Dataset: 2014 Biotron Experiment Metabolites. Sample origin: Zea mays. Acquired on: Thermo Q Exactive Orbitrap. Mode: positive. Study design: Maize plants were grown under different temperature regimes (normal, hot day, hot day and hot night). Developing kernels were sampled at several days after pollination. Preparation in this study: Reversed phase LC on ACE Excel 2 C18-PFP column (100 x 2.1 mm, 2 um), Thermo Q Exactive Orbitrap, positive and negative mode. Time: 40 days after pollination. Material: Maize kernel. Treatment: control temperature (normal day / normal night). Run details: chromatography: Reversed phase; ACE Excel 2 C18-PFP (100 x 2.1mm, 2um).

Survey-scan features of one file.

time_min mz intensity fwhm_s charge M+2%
0.09 110.021 9.6e8 2 - -
0.09 182.985 3.0e8 2 1 5
0.09 89.507 1.5e8 2 - -
0.09 154.990 5.8e7 2 1 2
0.09 141.959 5.1e7 2 - -
0.09 328.915 4.2e7 2 1 3
0.09 109.523 3.2e7 2 - -
0.09 180.990 2.0e7 2 1 -
0.09 287.889 1.9e7 2 - -
0.09 113.964 1.7e7 2 - -
0.09 99.014 1.5e7 2 - -
0.09 97.515 1.4e7 2 - -
0.09 181.989 1.0e7 2 - -
0.09 98.014 9.7e6 2 - -
0.09 300.920 7.1e6 2 - -
0.09 186.981 6.3e6 2 - -
0.09 90.508 6.0e6 2 - -
0.09 200.996 5.7e6 2 - -
0.09 99.513 5.7e6 2 - -
0.09 326.920 5.3e6 2 - -
0.09 119.026 5.1e6 2 - -
0.09 122.548 4.1e6 2 - -
0.09 109.525 4.0e6 2 - -
0.09 99.013 3.9e6 2 - -
0.09 327.918 3.5e6 2 - -
0.09 196.017 3.4e6 2 - -
0.09 152.995 3.3e6 2 - -
0.09 117.028 2.7e6 2 - -
0.09 139.963 2.7e6 2 - -
0.09 285.894 2.6e6 2 - -
0.09 90.008 2.1e6 2 - -
0.09 100.511 1.9e6 2 - -
0.09 139.988 1.9e6 2 - -
0.09 119.523 1.9e6 2 - -
0.09 359.819 1.7e6 2 - -
0.09 259.894 1.7e6 2 - -
0.09 140.962 1.6e6 2 - -
0.09 90.006 1.6e6 2 - -
0.09 148.475 1.4e6 2 - -
0.09 140.996 1.3e6 2 - -
0.09 153.994 1.3e6 2 - -
0.09 97.969 1.3e6 2 - -
0.09 155.974 1.2e6 2 - -
0.09 137.988 1.2e6 2 - -
0.09 107.518 1.1e6 2 - -
0.09 98.487 1.1e6 2 - -
0.09 102.035 3.1e7 2 - -
0.09 159.969 6.8e6 2 - -
0.09 234.957 1.5e6 2 - -
0.09 131.975 1.3e6 1 - -
0.10 158.961 3.1e6 8 - -
0.10 171.993 2.4e6 2 - -
0.10 199.988 2.3e6 2 - -
0.10 195.994 1.2e6 2 - -
0.10 162.998 1.4e6 5 - -
0.14 90.527 6.6e6 4 - -
0.16 90.527 7.1e6 2 - -
0.16 115.076 1.9e6 17 1 -
0.30 90.527 5.5e6 24 - -
0.33 99.532 4.1e6 32 - -
0.44 88.024 2.9e6 29 - -
0.54 79.019 3.3e6 29 - -
0.59 140.068 2.1e6 31 - -
0.61 148.976 1.0e6 22 - -
0.61 139.982 1.9e6 34 - -
0.63 146.165 7.9e6 4 1 -
0.63 116.967 1.5e6 23 - -
0.65 86.993 1.3e7 2 1 -
0.65 129.020 9.2e6 2 1 3
0.66 128.020 8.2e7 3 1 15
0.66 105.004 5.3e7 3 1 15
0.66 110.009 1.9e7 3 1 12
0.66 151.035 1.7e7 3 1 13
0.66 132.998 1.4e7 3 1 14
0.66 151.009 7.9e6 3 1 13
0.66 106.005 7.1e6 3 1 1
0.66 218.984 4.6e6 3 1 24
0.66 156.014 4.4e6 3 1 14
0.66 169.046 4.4e6 3 1 13
0.66 174.025 2.6e6 3 1 14
0.66 147.031 2.5e6 3 1 5
0.66 111.010 2.3e6 3 1 5
0.66 82.538 2.1e6 3 - -
0.66 152.036 1.9e6 3 1 6
0.66 132.014 1.9e6 3 1 13
0.66 241.999 1.8e6 2 1 24
0.66 133.999 1.7e6 3 1 -
0.66 114.988 1.7e6 3 1 15
0.66 146.030 2.1e7 3 1 13
0.66 123.014 1.1e7 3 1 15
0.66 88.991 1.9e6 3 - -
0.66 124.015 1.7e6 3 1 -
0.66 87.994 1.6e6 3 1 -
0.66 164.041 1.2e6 3 1 15
0.67 89.108 1.7e6 3 1 -
0.67 125.987 3.8e6 37 1 6
0.67 143.997 3.5e6 33 1 -
0.67 102.971 2.8e6 18 - -
0.67 120.981 2.0e6 17 - -
0.67 84.960 1.1e6 22 - -
0.67 118.943 1.1e6 25 - -
0.68 136.953 1.6e6 24 - -
0.68 147.113 1.4e6 3 1 -
0.69 156.042 2.5e6 6 1 6
0.70 236.905 1.3e6 3 1 31
0.71 320.867 1.6e6 2 1 30
0.72 122.925 4.9e7 3 1 15
0.72 290.847 2.0e7 2 1 28
0.72 274.873 5.2e6 3 1 21
0.72 458.770 3.0e6 2 1 42
0.72 542.732 2.4e6 2 1 49
0.72 374.809 1.8e6 2 1 35
0.72 442.796 1.7e6 2 1 31
0.72 358.834 1.6e6 2 1 28
0.72 526.757 1.4e6 2 1 41
0.73 206.886 1.6e7 2 1 22
0.73 190.912 2.3e6 3 1 13
0.74 212.852 2.8e6 2 - -
0.75 174.896 4.4e6 3 - -
0.75 208.973 4.3e6 2 1 14
0.75 381.079 4.9e6 3 1 5
0.75 213.075 3.7e6 1 1 6
0.75 112.896 1.4e6 3 - -
0.75 192.999 1.2e6 2 1 6
0.76 360.150 1.4e6 3 - -
0.76 197.032 1.1e6 2 - -
0.77 175.119 1.6e7 2 1 -
0.77 171.017 9.9e6 3 1 6
0.77 156.077 3.2e6 3 1 1
0.77 155.043 2.4e6 3 1 -
0.77 106.050 2.1e6 3 1 -
0.77 172.001 1.2e6 3 1 6
0.77 159.077 1.1e6 2 1 -
0.78 134.045 2.4e7 3 1 1
0.78 189.160 8.5e6 3 1 -
0.78 170.093 4.9e6 2 1 -
0.78 116.035 2.8e6 3 1 -
0.78 309.058 1.9e6 3 1 6
0.78 88.040 1.4e6 3 - -
0.78 156.027 1.1e6 3 - -
0.78 147.077 6.0e6 3 1 -
0.78 90.056 5.8e6 3 1 -
0.78 321.129 5.4e6 3 1 2
0.78 184.073 4.9e6 3 1 -
0.78 106.087 4.1e6 2 1 -
0.78 222.029 2.3e6 2 1 8
0.78 185.032 2.2e6 2 1 8
0.79 221.042 8.0e6 2 1 6
0.79 120.066 4.3e6 3 1 -
0.79 205.069 3.6e6 2 1 -
0.80 219.027 1.8e7 3 1 7
0.80 198.097 9.1e6 4 1 1
0.80 183.087 4.1e6 3 1 -
0.80 203.053 8.9e6 4 1 1
0.81 180.087 4.6e6 3 1 -
0.82 130.050 5.7e6 3 1 -
0.82 139.531 1.5e6 5 - -
0.82 102.056 1.3e6 4 1 -
0.82 186.017 1.2e6 2 1 7
0.82 296.067 2.3e7 3 1 6
0.82 258.110 2.3e7 2 1 1
0.82 280.092 6.9e6 3 1 1
0.82 170.043 1.4e6 3 - -
0.84 104.071 8.0e6 1 - -
0.84 99.532 1.1e6 7 - -
0.84 88.024 1.1e6 7 - -
0.84 189.135 1.8e7 2 1 -
0.84 104.108 1.4e7 1 - -
0.84 143.997 1.4e6 8 - -
0.84 159.970 1.2e6 7 - -
0.84 102.971 1.1e6 8 - -
0.85 135.048 1.7e6 2 - -
0.86 104.072 3.3e7 2 1 -
0.86 87.045 3.5e6 2 1 -
0.86 79.019 1.4e6 4 - -
0.86 125.987 1.4e6 8 - -
0.86 243.184 3.0e6 1 - -
0.86 90.527 1.8e6 4 - -
0.86 141.959 1.3e6 6 - -
0.87 221.186 9.6e6 1 1 -
0.87 159.051 6.1e6 2 1 -
0.87 207.207 2.0e6 1 - -
0.87 181.033 1.7e6 1 - -
0.87 228.057 1.1e6 1 - -
0.87 118.087 6.5e6 3 1 -
0.87 85.029 2.7e6 1 - -
0.87 439.143 2.3e6 2 1 -
0.87 434.188 1.3e6 2 1 -
0.88 104.108 2.3e8 3 1 -
0.88 105.111 1.4e7 3 1 -
0.88 360.150 5.1e7 3 1 3
0.88 381.080 9.7e6 2 1 6
0.88 522.203 7.0e6 2 1 6
0.88 134.082 3.5e6 2 1 -
0.88 343.124 3.2e6 3 1 3
0.88 204.087 3.1e6 2 1 -
0.88 146.081 1.6e6 5 1 -
0.88 543.132 1.5e6 2 1 -
0.88 446.187 1.3e6 2 1 -
0.88 115.040 1.3e6 3 - -
0.88 222.097 1.1e6 2 1 -
0.88 168.066 1.1e6 2 - -
0.89 116.071 2.3e8 2 1 -
0.89 127.039 4.0e7 2 1 1
0.89 145.050 2.2e7 2 1 1
0.89 325.113 2.0e7 2 1 2
0.89 85.029 1.7e7 2 1 -
0.89 97.029 1.2e7 2 1 -
0.89 527.159 6.6e6 3 1 6
0.89 180.087 5.3e6 3 1 -
0.89 129.066 5.0e6 2 1 5
0.89 458.186 4.9e6 2 1 4
0.89 205.118 4.7e6 2 1 -
0.89 342.139 4.7e6 2 1 2
0.89 289.092 4.6e6 2 1 -
0.89 135.096 3.5e6 2 1 -
0.89 109.029 2.7e6 2 1 -
0.89 99.045 2.0e6 2 1 -
0.89 330.139 1.9e6 3 1 -
0.89 70.066 1.8e6 2 - -
0.89 259.081 1.7e6 3 1 -
0.89 307.102 1.4e6 3 1 -
0.89 271.081 1.2e6 2 1 -
0.89 266.160 1.1e6 2 1 -
0.89 112.051 1.1e6 2 - -
0.89 138.055 6.5e7 2 1 -
0.89 388.181 1.9e6 3 1 -
0.89 203.151 1.7e6 2 - -
0.90 365.106 3.3e7 9 1 3
0.91 533.156 2.0e6 9 2 -
0.92 98.985 1.3e6 15 - -
0.96 220.558 1.1e6 10 - -
0.97 191.039 1.4e6 14 2 -
0.99 211.553 4.6e6 12 2 -
0.99 200.045 5.9e6 12 2 -
0.99 362.098 4.8e6 8 2 -
1.04 272.066 2.2e6 12 1 -
1.08 160.037 4.2e6 18 1 -
1.08 258.050 1.1e6 6 2 -
1.13 157.011 1.7e6 7 - -
1.18 118.087 4.6e6 14 - -
1.25 321.116 3.8e6 13 1 2
1.28 90.527 3.5e6 13 - -
1.30 90.527 3.5e6 6 - -
1.31 79.019 2.8e6 19 - -
1.37 102.971 2.8e6 20 - -
1.40 104.108 3.6e6 27 - -
1.41 90.527 3.9e6 28 - -
1.42 79.019 3.1e6 12 - -
1.50 150.059 2.0e6 7 1 -
1.55 265.112 1.5e6 21 - -
1.61 102.971 3.1e6 15 - -
1.65 150.078 1.2e6 9 1 -
1.67 88.024 2.7e6 249 - -
1.68 308.091 1.0e7 10 1 4
1.72 102.971 3.2e6 7 - -
1.87 140.068 2.4e6 44 - -
1.90 102.971 3.5e6 22 - -
2.01 145.513 3.8e6 10 1 2
2.02 147.029 2.4e6 8 1 -
2.03 215.016 8.2e6 8 1 1
2.03 129.019 3.9e6 8 1 1
2.03 175.024 1.6e6 8 1 -
2.03 212.008 1.5e6 6 1 3
2.03 168.066 1.1e6 6 - -
2.03 193.035 1.1e6 8 1 -
2.03 154.518 1.9e6 8 1 -
2.18 102.971 3.7e6 6 - -
2.25 90.527 3.5e6 25 - -
2.26 102.971 3.7e6 4 - -
2.28 90.527 3.6e6 20 - -
2.31 132.102 5.1e6 8 1 -
2.36 102.971 4.0e6 7 - -
2.40 102.971 3.8e6 3 - -
2.57 102.971 4.1e6 11 - -
2.58 142.165 1.5e6 8 1 -
2.61 132.102 9.1e6 8 1 -
2.63 102.971 4.0e6 2 - -
2.73 102.971 4.1e6 6 - -
2.79 102.971 4.1e6 3 - -
2.89 102.971 4.2e6 3 - -
2.95 102.971 4.3e6 4 - -
3.02 79.019 3.1e6 143 - -
3.10 102.971 4.4e6 12 - -
3.22 102.971 4.3e6 3 - -
3.29 102.971 4.3e6 3 - -
3.41 102.971 4.4e6 3 - -
3.45 102.971 4.3e6 1 - -
3.51 90.527 3.3e6 105 - -
3.52 102.971 4.5e6 4 - -
3.53 102.971 4.4e6 2 - -
3.56 182.082 5.7e6 10 - -
3.61 275.110 1.9e6 13 - -
3.64 102.971 4.4e6 7 - -
3.69 102.971 4.4e6 2 - -
3.79 159.969 3.1e6 170 - -
3.85 102.971 4.6e6 10 - -
3.88 102.971 4.6e6 4 - -
4.03 102.971 4.7e6 4 - -
4.05 102.971 4.7e6 3 - -
4.10 79.019 2.7e6 68 - -
4.15 102.971 4.5e6 2 - -
4.18 102.971 4.7e6 2 - -
4.25 102.971 4.8e6 4 - -
4.37 102.971 4.8e6 8 - -
4.43 102.971 4.7e6 7 - -
4.53 102.971 4.9e6 6 - -
4.64 102.971 4.9e6 3 - -
4.73 102.971 5.0e6 6 - -
4.74 143.997 3.3e6 313 - -
4.76 102.971 4.8e6 1 - -
4.82 102.971 4.9e6 4 - -
4.87 102.971 5.1e6 5 - -
4.87 136.953 2.6e6 278 - -
4.88 159.969 3.1e6 122 - -
5.00 102.971 4.9e6 3 - -
5.04 102.971 5.0e6 3 - -
5.06 116.967 2.9e6 269 - -
5.06 135.946 1.5e6 260 - -
5.07 118.943 1.7e6 279 - -
5.15 102.971 5.1e6 6 - -
5.19 102.971 5.1e6 3 - -
5.19 120.981 4.1e6 221 1 -
5.21 126.998 1.2e6 275 - -
5.28 102.971 5.2e6 7 - -
5.28 84.960 1.8e6 273 - -
5.37 148.976 3.1e6 221 1 1
5.40 102.971 5.1e6 6 - -
5.44 102.971 4.9e6 10 - -
5.45 153.956 1.3e6 226 - -
5.47 130.966 1.1e6 219 - -
5.60 102.971 4.2e6 6 - -
5.64 90.527 3.7e6 41 - -
5.67 125.987 3.6e6 388 - -
5.69 88.024 2.8e6 34 - -
5.70 90.527 5.1e6 3 - -
5.73 90.527 6.0e6 2 - -
5.73 88.024 3.0e6 1 1 -
5.73 99.532 2.8e6 12 - -
5.76 90.527 7.6e6 2 - -
5.76 99.532 3.4e6 2 - -
5.81 79.019 4.2e6 23 - -
5.82 141.959 3.1e6 305 - -
5.83 90.527 8.6e6 4 - -
5.86 99.532 6.3e6 5 - -
5.89 122.020 1.1e6 50 - -
5.93 81.521 1.1e6 3 - -
5.94 102.035 4.9e6 8 - -
5.94 139.982 3.2e6 283 - -
5.95 99.532 6.9e6 5 - -
5.98 150.014 1.5e6 74 - -
5.98 81.521 1.2e6 3 - -
6.01 90.527 1.2e7 9 - -
6.02 99.532 5.4e6 6 - -
6.05 81.521 1.5e6 4 - -
6.09 102.035 8.6e6 8 - -
6.09 182.985 3.0e6 107 1 -
6.10 158.961 2.9e6 129 1 -
6.11 90.527 1.4e7 5 - -
6.11 81.521 1.8e6 4 - -
6.15 90.527 1.4e7 6 - -
6.15 81.521 2.0e6 3 - -
6.17 102.034 1.1e7 5 - -
6.18 99.532 5.2e6 8 - -
6.23 90.526 1.3e7 3 - -
6.23 81.521 2.3e6 6 - -
6.26 102.034 1.3e7 6 - -
6.32 90.526 1.4e7 5 - -
6.32 81.521 2.4e6 4 - -
6.33 102.034 1.5e7 4 - -
6.36 166.086 4.7e6 5 1 -
6.38 102.035 1.6e7 2 - -
6.38 81.521 2.7e6 2 - -
6.42 102.035 1.8e7 3 - -
6.43 98.513 3.8e6 23 1 -
6.44 90.527 1.4e7 7 1 -
6.44 81.521 3.2e6 2 - -
6.45 110.021 4.9e6 14 - -
6.45 99.532 4.6e6 8 - -
6.46 102.034 1.9e7 2 - -
6.47 98.513 3.8e6 2 - -
6.50 90.527 1.4e7 3 - -
6.52 99.532 4.4e6 2 - -
6.52 81.521 3.5e6 6 - -
6.58 110.021 6.3e6 8 - -
6.59 81.521 3.6e6 2 - -
6.63 90.527 1.4e7 6 - -
6.63 81.521 3.8e6 3 - -
6.70 81.521 4.3e6 7 - -
6.74 90.526 1.3e7 2 - -
6.75 110.021 7.4e6 10 - -
6.75 158.081 1.3e6 10 1 -
6.80 90.527 1.3e7 4 1 -
6.83 81.521 4.7e6 7 - -
6.84 90.527 1.4e7 3 - -
6.86 162.998 1.4e6 134 - -
6.86 110.021 9.0e6 9 - -
6.88 102.034 3.4e7 26 - -
6.89 90.526 1.4e7 2 - -
6.89 98.513 4.1e6 43 - -
